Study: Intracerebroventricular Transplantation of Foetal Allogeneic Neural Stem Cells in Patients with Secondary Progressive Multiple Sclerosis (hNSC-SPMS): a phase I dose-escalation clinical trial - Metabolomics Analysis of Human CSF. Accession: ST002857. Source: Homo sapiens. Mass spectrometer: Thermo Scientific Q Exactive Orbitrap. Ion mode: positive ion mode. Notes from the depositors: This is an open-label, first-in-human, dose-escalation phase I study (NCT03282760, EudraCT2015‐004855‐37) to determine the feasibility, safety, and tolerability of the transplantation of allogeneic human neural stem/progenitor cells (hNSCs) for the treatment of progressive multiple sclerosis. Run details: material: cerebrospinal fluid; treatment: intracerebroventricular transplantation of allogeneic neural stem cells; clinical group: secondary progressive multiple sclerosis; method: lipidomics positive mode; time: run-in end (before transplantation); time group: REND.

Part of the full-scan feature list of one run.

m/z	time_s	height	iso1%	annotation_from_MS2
282.0498	45	3.9e5	-
267.0896	45	3.8e5	-
283.0303	45	3.4e5	-
317.0895	45	3.2e5	-
228.0210	45	3.1e5	-
289.0588	45	2.9e5	-
283.0474	45	2.7e5	-
271.0481	45	2.6e5	-
473.2642	49	2.4e7	29
415.2111	49	1.8e7	26
453.1670	49	8.8e6	26
432.2378	49	2.5e6	26
867.3705	49	1.0e6	52
460.2690	49	7.5e5	30
502.3159	49	6.0e5	32
851.3967	49	5.9e5	54
281.1382	49	5.7e5	14
225.1082	54	3.9e5	11
165.0509	63	7.9e5	-
181.0284	64	3.2e5	7
413.0730	64	2.6e5	29
309.2060	67	3.3e5	20
223.0635	72	7.2e7	1
297.0823	72	6.5e7	22
299.0616	72	3.9e7	-
389.1114	72	3.7e7	33
371.1010	72	3.5e7	32
411.0933	72	2.8e7	31
281.0508	72	2.1e7	-
225.0428	72	1.9e7	-
341.1084	72	1.2e7	22
355.0696	72	1.1e7	27
224.0626	72	9.1e6	9
209.1023	72	8.0e6	5
300.0610	72	7.9e6	-
322.0775	72	7.3e6	-
227.0219	72	7.0e6	-
248.0587	72	5.5e6	-
301.0582	72	5.3e6	-
149.0448	72	4.9e6	5
427.0674	72	4.9e6	32
229.0013	72	4.3e6	-
167.0554	72	4.1e6	5
283.1210	72	4.0e6	-
250.0380	72	3.9e6	-
282.0498	72	3.7e6	7
151.0241	72	3.2e6	3
211.0815	72	3.0e6	5
190.0713	72	3.0e6	5
283.0476	72	2.9e6	-
191.0917	72	2.5e6	6
226.0419	72	2.4e6	9
315.0927	72	2.3e6	-
169.0346	72	2.2e6	-
264.0900	72	2.1e6	-
283.0304	72	2.0e6	-
252.0172	72	2.0e6	-
285.1003	72	1.9e6	-
192.0505	72	1.9e6	-
207.0316	72	1.8e6	-
227.0395	72	1.7e6	-
323.0767	72	1.4e6	-
287.0795	72	1.3e6	-
406.1381	72	1.3e6	36
269.0690	72	1.2e6	-
251.1491	72	1.0e6	-
332.1192	72	1.0e6	-
267.0897	72	9.6e5	-
228.0211	72	9.2e5	9
324.0739	72	9.1e5	28
338.1087	72	8.0e5	-
193.0710	72	7.8e5	-
289.0588	72	7.5e5	-
271.0482	72	7.2e5	-
229.0189	72	7.1e5	-
210.1018	72	7.1e5	11
434.1694	72	7.0e5	30
249.0575	72	7.0e5	-
302.0569	72	6.2e5	-
250.0555	72	5.6e5	-
230.0006	72	5.4e5	-
150.0444	72	5.3e5	-
284.1208	72	5.0e5	10
210.9907	72	4.9e5	-
268.9781	72	4.9e5	-
168.0549	72	4.9e5	-
359.1189	72	4.8e5	-
174.0401	72	4.8e5	-
471.1019	72	4.7e5	-
171.0138	72	4.7e5	-
251.0368	72	4.6e5	-
285.0096	72	4.6e5	-
266.0692	72	4.5e5	-
393.1057	72	4.4e5	16
230.9807	72	4.3e5	-
375.0940	72	4.0e5	12
252.0348	72	3.8e5	-
433.0754	72	3.7e5	-
230.9981	72	3.6e5	-
284.0290	72	3.5e5	-
316.0921	72	3.5e5	-
213.0608	72	3.5e5	-
285.1173	72	3.5e5	-
179.8767	72	3.4e5	-
357.1395	72	3.4e5	19
420.1537	72	3.3e5	32
191.0708	72	3.2e5	-
153.0033	72	3.2e5	-
152.0236	72	3.1e5	-
373.0810	72	3.1e5	-
415.0871	72	3.0e5	-
212.0807	72	3.0e5	-
472.1024	72	2.9e5	-
266.9976	72	2.8e5	-
331.1056	72	2.8e5	-
317.0895	72	2.8e5	-
397.0831	72	2.7e5	-
267.0343	72	2.6e5	-
343.0893	72	2.6e5	-
192.9794	72	2.6e5	-
253.0161	72	2.6e5	-
329.1263	72	2.6e5	-
359.0282	73	4.9e5	26
355.2840	74	1.1e6	-
408.1173	74	1.0e6	28
391.0905	74	9.6e5	33
395.2765	74	6.6e5	22
433.1378	74	3.5e5	32
435.0549	74	2.9e5	-
496.3394	83	2.7e5	25	LPC 16:0, C24H50NO7P [M+H]+
184.0818	85	1.6e6	-
521.1179	87	2.6e5	45
325.2347	88	6.9e5	-
285.2422	88	3.2e5	-
405.1064	90	2.7e5	-
336.3257	92	2.6e5	-
371.1008	93	1.0e8	33
297.0822	93	9.1e7	21
463.1300	93	8.1e7	43	C23H22F3N2O3S+
223.0634	93	7.8e7	2
445.1194	93	5.2e7	40
355.0695	93	2.4e7	26
485.1120	93	2.2e7	38
480.1566	93	1.9e7	40
209.1022	93	1.2e7	6
224.0624	93	9.7e6	8
149.0447	93	7.7e6	4
429.0882	93	7.6e6	37
167.0553	93	6.7e6	4
191.0916	93	4.6e6	6
501.0858	93	4.6e6	38
190.0712	93	4.0e6	6
207.0317	93	2.5e6	-
241.0739	93	2.4e6	-
521.1832	93	2.0e6	49
264.0899	93	1.8e6	-
508.1881	93	1.7e6	39
467.1245	93	1.6e6	-
338.1086	93	1.2e6	19
375.0942	93	1.1e6	20
494.1724	93	7.7e5	33
462.1461	93	7.4e5	-
359.1189	93	6.9e5	18
284.1207	93	6.5e5	11
150.0443	93	6.3e5	-
266.9976	93	6.2e5	-
357.1396	93	5.0e5	28
284.0474	93	4.6e5	-
507.0954	93	4.6e5	38
284.0291	93	4.6e5	-
192.0911	93	4.6e5	-
179.8767	93	4.5e5	-
489.1054	93	4.3e5	-
147.0657	93	3.8e5	-
242.0727	93	3.7e5	-
252.0347	93	3.4e5	-
230.9806	93	3.4e5	-
267.0342	93	3.3e5	-
489.1449	93	3.2e5	-
299.0615	94	4.3e7	-
281.0506	94	2.5e7	-
225.0427	94	1.7e7	3
341.1083	94	1.5e7	22
300.0608	94	8.6e6	-
322.0773	94	8.0e6	-
301.0580	94	5.9e6	-
227.0219	94	5.8e6	-
248.0586	94	4.8e6	-
282.0496	94	4.6e6	-
283.1209	94	4.5e6	-
211.0815	94	3.6e6	4
283.0474	94	3.4e6	-
229.0012	94	3.3e6	-
250.0379	94	3.1e6	-
169.0345	94	2.2e6	4
283.0303	94	2.2e6	-
226.0420	94	2.2e6	9
192.0505	94	1.8e6	5
252.0172	94	1.6e6	-
323.0766	94	1.6e6	-
210.1017	94	1.1e6	10
324.0739	94	1.1e6	22
267.0896	94	8.7e5	-
228.0210	94	8.1e5	8
302.0570	94	7.2e5	12
168.0548	94	6.5e5	-
271.0480	94	6.3e5	-
229.0188	94	6.0e5	-
249.0573	94	5.9e5	13
174.0400	94	5.6e5	-
210.9906	94	5.4e5	-
285.0094	94	5.3e5	-
268.9780	94	5.2e5	-
250.0554	94	5.1e5	-
285.1173	94	4.6e5	-
230.0004	94	4.3e5	12
352.3205	94	4.0e5	-
152.0235	94	3.8e5	-
266.0691	94	3.5e5	-
153.0032	94	3.2e5	-
303.0547	94	3.2e5	-
343.0894	94	2.9e5	-
208.0312	94	2.9e5	-
230.9980	94	2.8e5	-
170.0341	94	2.6e5	-
389.1112	96	3.5e7	32
411.0932	96	1.6e7	-
151.0240	96	3.6e6	3
251.1490	96	2.3e6	6
427.0673	96	2.2e6	-
285.1002	96	1.9e6	-
406.1379	96	1.4e6	24
287.0794	96	1.3e6	-
269.0689	96	1.0e6	-
193.0710	96	9.3e5	-
289.0587	96	7.4e5	-
253.1283	96	6.4e5	-
171.0138	96	4.5e5	-
213.0607	96	4.0e5	-
393.1053	96	3.9e5	14
212.0806	96	3.9e5	-
373.0795	96	3.7e5	-
251.0366	96	3.3e5	14
471.1019	96	3.3e5	-
285.0266	96	3.2e5	-
192.9795	96	2.9e5	-
413.0896	97	2.6e6	-
434.1692	97	5.0e5	-
420.1533	97	3.7e5	33
280.2632	97	2.7e5	-
355.2839	98	1.3e6	24
408.1173	98	1.1e6	31
391.0906	98	1.1e6	27
237.0790	98	9.9e5	-
403.1270	98	9.7e5	-
359.0282	98	5.9e5	21
433.1376	98	4.5e5	30
425.1089	98	4.0e5	29
395.2763	99	5.0e5	27
558.1341	103	6.3e5	-
671.1989	103	3.3e5	62
630.1729	104	4.4e5	57
354.3363	106	2.6e5	26
496.3400	107	3.3e5	26	LPC 16:0, C24H50NO7P [M+H]+
282.2790	108	1.3e6	-
637.3043	108	7.0e5	33
654.3308	108	6.2e5	44
313.2732	108	3.1e5	-
353.2663	108	3.0e5	-
371.1010	109	1.7e8	36
554.1755	109	1.0e8	51
355.0696	109	2.9e7	27
537.1491	109	2.4e7	48
519.1385	109	1.2e7	45
559.1310	109	9.9e6	49
595.2018	109	8.3e6	48
315.0927	109	2.7e6	19
575.1047	109	2.7e6	42
375.0942	109	1.7e6	-
503.1071	109	1.4e6	29
582.2066	109	1.4e6	47
568.1915	109	5.5e5	43
618.1009	112	6.0e5	55
325.2351	113	3.4e5	-
405.1063	113	3.3e5	-
285.2422	113	3.0e5	-
289.0588	114	6.0e5	-
510.1855	114	3.2e5	-
266.0692	114	2.9e5	-
336.3259	114	2.8e5	-
297.0823	115	7.4e7	21
463.1303	115	7.2e7	43	C23H22F3N2O3S+
223.0635	115	6.4e7	2
445.1198	115	6.1e7	39
299.0616	115	3.4e7	-
281.0508	115	2.1e7	-
485.1123	115	1.5e7	37
341.1086	115	1.3e7	21
225.0428	115	1.2e7	3
209.1023	115	1.0e7	7
224.0626	115	8.8e6	7
429.0886	115	8.8e6	37
300.0608	115	6.3e6	-
149.0449	115	5.9e6	4
322.0776	115	5.3e6	-
167.0554	115	5.2e6	6
301.0582	115	4.7e6	-
227.0220	115	4.4e6	2
191.0917	115	3.9e6	7
282.0498	115	3.5e6	8
494.1726	115	3.3e6	43
248.0588	115	3.1e6	-
190.0714	115	2.9e6	4
501.0862	115	2.7e6	-
283.0475	115	2.6e6	13
241.0740	115	2.3e6	-
251.1492	115	2.2e6	7
229.0014	115	2.2e6	-
207.0321	115	2.1e6	5
151.0241	115	2.1e6	-
283.0305	115	1.8e6	-
226.0418	115	1.7e6	8
250.0380	115	1.7e6	-
467.1242	115	1.5e6	25
521.1834	115	1.5e6	49
169.0346	115	1.4e6	-
264.0901	115	1.4e6	-
449.1134	115	1.1e6	26
237.0791	115	1.0e6	-
192.0506	115	1.0e6	-
323.0768	115	9.9e5	-
358.0658	115	9.6e5	-
252.0173	115	9.2e5	-
338.1088	115	8.7e5	20
210.1018	115	8.4e5	12
503.0842	115	8.2e5	33
462.1466	115	6.8e5	-
150.0444	115	6.6e5	-
324.0740	115	6.5e5	33
359.1194	115	6.4e5	20
168.0549	115	6.0e5	-
193.0711	115	5.8e5	-
357.1399	115	5.7e5	20
268.9782	115	5.6e5	-
228.0211	115	5.5e5	-
478.1470	115	5.3e5	-
373.0794	115	5.3e5	23
302.0573	115	5.2e5	-
509.1894	115	5.1e5	-
266.9979	115	4.9e5	-
284.1207	115	4.7e5	-
285.0095	115	4.6e5	-
271.0483	115	3.9e5	-
249.0575	115	3.8e5	14
179.8765	115	3.6e5	-
230.0007	115	3.4e5	-
192.0912	115	3.2e5	-
284.0292	115	3.2e5	-
213.0609	115	3.2e5	-
267.0344	115	3.1e5	-
250.0556	115	3.1e5	-
479.1426	115	3.1e5	-
489.1066	115	2.9e5	31
210.9908	115	2.9e5	-
242.0729	115	2.8e5	-
174.0401	115	2.7e5	-
303.0550	115	2.6e5	-
354.2847	117	6.0e5	14
540.1238	117	3.9e5	55
480.1570	118	2.3e7	41
352.3206	118	5.1e5	20	C22H42NO2+
546.1216	118	3.6e5	-
505.1773	119	3.5e6	43
415.0365	119	2.1e6	34
507.0952	119	9.4e5	40
431.0680	119	8.3e5	35
359.0285	119	7.0e5	23
545.1208	119	5.3e5	-
341.0168	119	5.3e5	21
484.1514	119	5.0e5	-
489.1458	119	4.9e5	-
523.1847	119	4.5e5	41
547.2245	119	3.4e5	-
391.0906	119	3.3e5	-
433.1380	119	2.9e5	42
403.1271	120	9.6e5	30
690.1400	120	5.1e5	59
449.0794	120	3.3e5	29
425.1093	122	3.5e5	-
280.2633	122	3.2e5	22
628.1943	123	4.7e7	57
669.2206	123	6.9e6	61
633.1497	123	2.5e6	54
611.1678	123	2.0e6	56
593.1575	123	1.5e6	54
649.1235	123	9.5e5	53
656.2258	123	3.7e5	55
558.1357	125	6.6e5	-
149.0233	128	1.1e6	-
614.1433	128	4.6e5	46
